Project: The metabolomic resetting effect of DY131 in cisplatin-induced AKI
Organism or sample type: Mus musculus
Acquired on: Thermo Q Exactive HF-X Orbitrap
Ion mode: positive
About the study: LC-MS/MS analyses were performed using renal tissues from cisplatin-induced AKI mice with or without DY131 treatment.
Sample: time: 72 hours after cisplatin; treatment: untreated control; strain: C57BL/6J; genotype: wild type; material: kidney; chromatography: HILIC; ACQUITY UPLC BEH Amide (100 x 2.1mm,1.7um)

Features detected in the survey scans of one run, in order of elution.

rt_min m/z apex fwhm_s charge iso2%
0.75 168.1 1.5e5 9 - -
0.75 361.3 7.2e4 4 - -
0.76 113.1 6.4e4 5 - -
0.78 140.1 3.5e5 7 - -
0.78 196.1 2.8e5 5 - -
0.78 339.3 2.1e5 4 - -
0.79 189.1 2.5e5 4 - -
0.79 191.1 2.0e5 5 - -
0.79 85.1 1.3e5 17 - -
0.79 199.1 1.0e5 3 - -
0.79 139.1 4.4e4 5 - -
0.81 142.1 1.0e5 15 - -
0.81 154.1 3.7e4 6 - -
0.82 148.0 2.1e5 11 - -
0.82 95.1 1.9e5 15 - -
0.82 187.1 1.5e5 5 - -
0.82 143.1 1.1e5 5 - -
0.82 181.1 9.2e4 10 - -
0.82 310.2 5.7e4 8 - -
0.84 212.2 2.6e5 4 - -
0.84 141.1 1.2e5 9 - -
0.84 199.1 1.1e5 14 - -
0.84 203.1 8.8e4 5 - -
0.84 206.1 6.5e4 13 - -
0.84 117.1 6.1e4 5 - -
0.84 152.1 3.5e4 10 - -
0.85 325.2 3.5e5 4 - -
0.85 233.1 2.7e5 5 - -
0.85 116.1 2.7e5 5 - -
0.85 158.1 2.1e5 8 - -
0.87 253.1 1.4e5 3 - -
0.87 332.3 6.2e4 5 - -
0.88 74.1 2.9e5 15 - -
0.88 81.0 1.4e5 11 - -
0.88 226.2 4.1e4 8 - -
0.90 167.2 1.0e5 14 - -
0.91 304.3 9.0e4 9 - -
0.93 138.1 1.4e5 17 - -
0.93 752.6 1.2e5 8 - -
0.93 153.1 1.0e5 8 - -
0.94 89.1 2.7e5 4 - -
0.94 864.6 1.3e5 15 - -
0.97 208.2 3.3e5 14 - -
1.00 74.1 3.3e5 17 - -
1.00 856.6 2.7e5 15 - -
1.02 140.1 2.7e5 8 - -
1.02 171.1 2.7e5 25 - -
1.03 706.5 2.6e5 11 - -
1.05 720.6 2.1e5 15 - -
1.09 752.6 3.2e5 26 - -
1.09 168.1 9.8e4 4 - -
1.12 157.1 2.6e5 7 - -
1.14 104.1 2.8e5 7 - -
1.14 83.1 2.4e5 6 - -
1.15 707.5 8.0e4 7 - -
1.21 777.6 1.9e5 13 - -
1.21 88.1 1.7e5 9 - -
1.21 625.5 1.3e5 24 - -
1.21 132.1 8.9e4 14 - -
1.23 137.0 8.1e4 9 - -
1.23 181.0 7.5e4 8 - -
1.24 142.1 1.0e5 13 - -
1.26 770.6 2.5e5 9 - -
1.26 212.1 7.2e4 7 - -
1.29 140.1 1.9e5 4 - -
1.29 99.1 1.7e5 16 - -
1.30 623.5 8.9e4 21 - -
1.32 129.1 1.5e5 20 - -
1.32 89.1 1.1e5 15 - -
1.32 858.6 9.5e4 23 - -
1.32 82.1 8.6e4 11 - -
1.33 745.6 1.8e5 17 - -
1.33 98.1 7.1e4 31 - -
1.33 600.5 6.6e4 7 - -
1.33 707.5 6.1e4 6 - -
1.35 304.3 1.4e5 7 - -
1.35 385.3 9.2e4 21 - -
1.35 131.1 7.4e4 10 - -
1.36 112.1 3.0e5 58 - -
1.38 127.1 1.9e5 90 - -
1.38 628.5 1.0e5 5 - -
1.39 90.0 1.5e5 8 - -
1.39 81.0 1.0e5 29 - -
1.41 177.1 3.7e5 7 - -
1.41 94.1 1.1e5 21 - -
1.41 137.1 9.7e4 5 - -
1.41 199.1 5.4e4 6 - -
1.44 116.1 2.2e5 14 - -
1.44 99.1 1.9e5 9 - -
1.47 85.1 1.3e5 24 - -
1.47 168.1 1.0e5 16 - -
1.50 144.1 3.6e5 9 - -
1.50 83.1 3.0e5 94 - -
1.50 649.5 7.1e4 9 - -
1.53 770.6 3.1e5 13 - -
1.54 90.1 1.6e5 15 - -
1.56 195.1 1.1e5 13 - -
1.56 178.1 6.9e4 6 - -
1.57 779.6 3.6e5 31 - -
1.57 142.1 1.3e5 14 - -
1.57 94.1 1.2e5 10 - -
1.57 198.1 1.0e5 14 - -
1.59 623.5 7.0e4 6 - -
1.62 140.1 3.3e5 13 - -
1.62 131.1 1.1e5 15 - -
1.62 155.1 9.6e4 20 - -
1.62 151.1 5.6e4 9 - -
1.62 199.1 4.7e4 20 - -
1.63 99.1 3.1e5 10 - -
1.63 152.1 5.5e4 5 - -
1.66 256.3 2.8e5 29 - -
1.66 721.6 4.5e4 7 - -
1.68 296.1 1.3e5 9 - -
1.68 162.1 1.0e5 26 - -
1.70 219.2 1.2e5 4 - -
1.70 148.1 5.6e4 7 - -
1.73 172.1 9.4e4 9 - -
1.77 752.6 1.9e5 32 - -
1.77 777.6 1.6e5 10 - -
1.77 150.1 1.2e5 12 - -
1.77 116.1 7.8e4 15 - -
1.79 84.1 3.5e5 24 - -
1.79 140.1 2.6e5 9 - -
1.83 371.2 1.6e5 8 - -
1.83 141.1 4.8e4 10 - -
1.85 154.1 2.0e5 7 - -
1.85 242.1 1.5e5 7 - -
1.85 626.5 6.5e4 25 - -
1.85 178.1 5.5e4 6 - -
1.86 84.1 3.7e5 10 - -
1.86 838.6 1.7e5 9 - -
1.88 164.1 5.4e4 15 - -
1.89 649.5 7.1e4 15 - -
1.91 85.1 1.4e5 25 - -
1.91 180.1 6.2e4 14 - -
1.92 628.5 9.2e4 57 - -
1.94 624.5 7.4e4 22 - -
1.95 140.1 2.5e5 5 - -
1.95 148.1 5.4e4 16 - -
1.97 219.2 1.6e5 5 - -
1.98 187.1 6.2e4 7 - -
2.00 113.1 2.7e5 13 - -
2.00 599.5 1.9e5 35 1 -
2.00 226.2 1.8e5 8 - -
2.00 144.1 1.3e5 49 - -
2.00 726.5 1.2e5 5 - -
2.00 81.0 9.4e4 14 - -
2.00 337.1 6.4e4 25 - -
2.04 198.1 1.1e5 29 - -
2.06 789.6 3.5e5 7 - -
2.06 140.1 2.7e5 13 - -
2.06 118.1 1.5e5 8 - -
2.06 814.6 1.4e5 6 - -
2.09 232.1 1.3e5 18 - -
2.09 120.1 1.2e5 43 - -
2.09 241.0 9.6e4 9 - -
2.09 152.1 8.0e4 12 - -
2.09 207.2 7.4e4 24 - -
2.12 770.6 3.6e5 30 - -
2.12 623.5 1.1e5 33 - -
2.12 132.1 6.7e4 34 - -
2.12 158.1 5.3e4 12 - -
2.14 159.0 5.0e4 5 - -
2.14 186.2 3.5e4 9 - -
2.15 187.1 6.2e4 32 - -
2.17 302.3 1.6e5 4 - -
2.18 813.6 2.2e5 18 - -
2.18 90.1 2.2e5 10 - -
2.20 745.6 2.6e5 54 - -
2.23 778.6 1.6e5 5 - -
2.23 754.5 1.4e5 39 - -
2.24 781.6 3.3e5 15 - -
2.24 244.1 1.8e5 15 - -
2.24 166.1 9.4e4 25 - -
2.24 224.1 5.3e4 20 - -
2.24 146.1 3.9e4 6 - -
2.26 747.6 3.2e5 50 - -
2.26 251.1 9.3e4 8 - -
2.26 601.5 4.8e4 21 - -
2.27 142.1 1.1e5 27 - -
2.27 207.2 8.0e4 19 - -
2.27 170.1 6.8e4 7 - -
2.27 80.0 6.3e4 53 - -
2.29 789.6 3.5e5 23 - -
2.29 162.1 1.7e5 25 - -
2.29 89.1 1.2e5 37 - -
2.29 198.1 1.0e5 31 - -
2.29 269.2 6.8e4 24 - -
2.29 704.5 6.0e4 5 - -
2.29 168.1 4.5e4 19 - -
2.30 171.1 1.8e5 9 - -
2.30 194.2 1.2e5 51 - -
2.30 773.6 1.1e5 26 - -
2.30 814.6 9.1e4 5 - -
2.32 74.1 2.1e5 31 - -
2.32 743.5 2.0e5 39 - -
2.33 177.1 3.3e5 5 - -
2.33 211.1 1.9e5 13 - -
2.33 160.1 1.8e5 5 - -
2.33 134.1 4.0e4 9 - -
2.35 718.6 1.9e5 33 - -
2.35 152.1 1.0e5 6 - -
2.36 730.5 2.3e5 36 - -
2.36 132.1 8.2e4 13 - -
2.38 141.1 7.4e4 41 - -
2.38 228.2 4.5e4 17 - -
2.39 90.1 2.1e5 11 - -
2.39 98.1 8.6e4 54 - -
2.39 218.1 4.7e4 15 - -
2.41 719.6 9.1e4 23 - -
2.41 152.1 8.3e4 5 - -
2.41 751.5 4.8e4 5 - -
2.41 753.6 4.3e4 9 - -
2.41 157.1 2.7e4 9 - -
2.42 716.5 3.1e5 25 - -
2.42 212.1 1.9e5 16 - -
2.42 175.1 1.0e5 8 - -
2.42 266.1 3.3e4 7 - -
2.44 126.1 3.6e5 84 - -
2.44 171.1 1.7e5 21 - -
2.44 151.1 1.5e5 6 - -
2.44 199.2 6.8e4 45 - -
2.44 185.1 4.4e4 21 - -
2.44 227.1 4.2e4 12 - -
2.45 720.6 3.1e5 32 1 -
2.45 140.1 2.7e5 13 - -
2.45 340.1 1.4e5 38 - -
2.45 575.5 5.2e4 20 - -
2.47 84.1 3.5e5 52 - -
2.47 138.1 1.9e5 29 - -
2.47 717.5 1.4e5 27 - -
2.47 252.2 5.1e4 13 - -
2.47 179.1 4.2e4 17 - -
2.48 235.1 2.1e5 9 - -
2.48 95.1 1.2e5 21 - -
2.48 164.1 5.4e4 30 - -
2.48 145.1 4.4e4 7 - -
2.48 238.1 4.2e4 16 - -
2.51 707.5 2.1e5 25 1 -
2.51 90.1 1.8e5 7 1 -
2.51 143.1 1.1e5 28 - -
2.51 303.1 9.0e4 22 - -
2.51 258.1 8.2e4 14 - -
2.51 236.1 7.0e4 14 - -
2.51 704.5 6.3e4 10 - -
2.51 310.2 5.7e4 15 - -
2.51 284.1 4.6e4 10 - -
2.51 115.1 4.2e4 6 - -
2.51 250.1 4.0e4 14 - -
2.51 156.1 4.0e4 26 - -
2.53 120.1 1.4e5 18 - -
2.53 288.3 1.2e5 32 - -
2.53 132.1 9.2e4 13 - -
2.53 692.6 8.2e4 27 - -
2.53 260.1 8.2e4 13 - -
2.53 180.1 8.0e4 17 - -
2.54 169.1 2.3e5 35 - -
2.54 162.1 2.3e5 20 - -
2.54 326.1 2.3e5 25 - -
2.54 138.1 1.6e5 9 - -
2.54 173.1 1.0e5 11 - -
2.54 205.1 7.8e4 10 - -
2.54 220.1 6.9e4 8 - -
2.54 270.1 3.6e4 13 - -
2.54 197.1 2.8e4 9 - -
2.56 97.0 2.7e5 111 - -
2.56 385.3 1.7e5 5 - -
2.56 155.1 8.0e4 23 - -
2.56 256.1 7.3e4 19 - -
2.58 253.1 2.3e5 7 - -
2.58 140.1 2.2e5 8 - -
2.58 195.1 6.9e4 12 - -
2.58 186.1 6.7e4 6 - -
2.58 325.1 6.0e4 7 - -
2.59 147.0 3.7e5 31 - -
2.59 247.1 1.5e5 17 - -
2.59 178.1 1.5e5 16 - -
2.59 206.1 1.0e5 17 - -
2.59 337.1 8.3e4 18 - -
2.59 209.1 6.4e4 16 - -
2.59 202.1 5.3e4 9 - -
2.59 600.5 3.2e4 12 - -
2.61 151.1 3.2e5 7 - -
2.61 557.3 6.5e4 6 - -
2.61 196.1 5.9e4 29 - -
2.61 272.2 5.6e4 7 - -
2.61 266.2 4.5e4 6 - -
2.61 226.1 4.4e4 14 - -
2.62 129.1 3.4e5 19 - -
2.62 165.1 2.5e5 19 - -
2.62 99.1 2.3e5 55 - -
2.62 283.1 1.2e5 6 - -
2.62 182.0 6.8e4 12 - -
2.62 249.0 6.4e4 8 - -
2.62 267.1 5.8e4 7 - -
2.64 154.1 2.6e5 9 - -
2.64 157.1 8.6e4 7 - -
2.64 201.0 7.7e4 16 - -
2.65 290.1 1.5e5 11 - -
2.65 159.1 1.4e5 25 - -
2.65 414.3 1.0e5 5 - -
2.65 207.2 8.4e4 10 - -
2.67 366.3 3.6e5 7 1 -
2.67 368.4 3.3e5 6 1 -
2.67 193.1 1.7e5 11 - -
2.67 89.1 1.5e5 24 - -
2.68 385.3 2.9e5 9 - -
2.68 256.3 2.1e5 5 - -
2.68 840.6 1.8e5 7 - -
2.71 508.3 2.4e5 6 - -
2.71 633.5 1.8e5 5 - -
2.73 139.0 3.6e5 5 - -
2.73 256.3 2.0e5 11 - -
2.74 862.6 3.5e5 4 - -
2.80 93.2 1.4e5 9 - -
2.82 726.5 3.4e5 9 - -
2.85 702.5 2.4e5 4 - -
2.85 140.0 2.1e5 21 - -
2.90 690.5 2.1e5 6 - -
2.92 603.6 2.0e5 7 - -
2.93 256.3 2.6e5 6 - -
2.93 508.8 1.7e5 4 - -
2.95 90.0 1.8e5 8 - -
2.95 833.6 1.3e5 7 - -
2.95 212.1 1.0e5 5 - -
2.96 199.0 2.6e5 23 - -
2.96 113.0 1.6e5 5 - -
2.96 816.6 1.5e5 4 - -
2.96 167.1 1.1e5 5 - -
2.96 98.1 8.7e4 4 - -
2.98 211.1 1.9e5 6 - -
2.98 253.1 1.3e5 4 - -
2.98 303.1 6.8e4 4 - -
2.99 206.1 2.6e5 7 - -
2.99 285.1 2.5e5 6 - -
2.99 124.1 2.2e5 7 - -
2.99 337.1 1.9e5 6 - -
2.99 340.1 1.7e5 6 - -
2.99 100.1 1.4e5 5 - -
2.99 288.3 1.4e5 4 - -
2.99 326.1 1.3e5 5 - -
2.99 162.1 1.2e5 8 - -
2.99 150.1 7.8e4 4 - -
3.01 247.1 2.6e5 6 - -
3.01 153.1 1.2e5 5 - -
3.02 169.1 2.9e5 10 - -
3.04 88.0 2.6e5 11 - -
3.05 208.2 2.6e5 10 - -
3.17 126.1 2.6e5 20 - -
3.17 336.1 1.7e5 5 - -
3.19 143.1 2.3e5 5 - -
3.20 157.0 2.6e5 5 - -
3.20 809.6 2.1e5 4 - -
3.22 239.1 2.7e5 4 - -
3.22 320.1 1.8e5 4 - -
3.22 253.1 1.6e5 13 - -
3.22 194.1 1.3e5 15 - -
3.22 100.1 1.2e5 24 - -
3.22 209.1 1.2e5 24 - -
3.22 766.5 8.9e4 7 - -
3.23 83.1 3.2e5 32 - -
3.23 97.1 1.5e5 15 - -
3.23 74.1 1.4e5 8 - -
3.23 768.6 1.3e5 9 - -
3.23 257.1 1.2e5 5 - -
3.23 303.1 1.2e5 8 - -
3.23 256.3 1.0e5 26 - -
3.23 764.5 9.6e4 7 - -
3.23 141.1 9.3e4 11 - -
3.23 781.5 7.0e4 5 - -
3.25 113.0 1.8e5 15 - -
3.25 81.0 7.3e4 14 - -
3.26 147.0 2.4e5 31 - -
3.26 729.6 1.9e5 7 - -
3.26 288.2 1.5e5 28 - -
3.26 95.1 8.8e4 18 - -
3.26 151.1 7.0e4 5 - -
3.28 554.3 2.7e5 4 - -
3.28 88.0 2.4e5 20 - -
3.28 731.6 2.3e5 8 1 -
3.28 256.1 2.1e5 6 - -
3.28 108.1 2.0e5 19 - -
3.28 90.1 1.3e5 15 - -
3.28 237.2 9.9e4 23 - -
3.28 482.4 9.5e4 5 - -
3.28 127.1 6.5e4 13 - -
3.28 149.1 5.5e4 14 - -
3.29 199.0 3.3e5 18 - -
3.29 223.1 1.4e5 20 - -
3.29 279.2 9.7e4 6 - -
3.29 80.0 8.7e4 13 - -
3.29 204.1 7.3e4 8 - -
3.31 454.4 3.7e5 5 - -
3.31 220.0 3.4e5 9 - -
3.31 723.5 2.5e5 8 1 -
3.31 171.1 1.8e5 27 - -
3.31 723.0 1.6e5 4 - -
3.31 722.0 9.1e4 5 - -
3.31 390.8 8.4e4 5 - -
3.31 245.1 8.3e4 5 - -
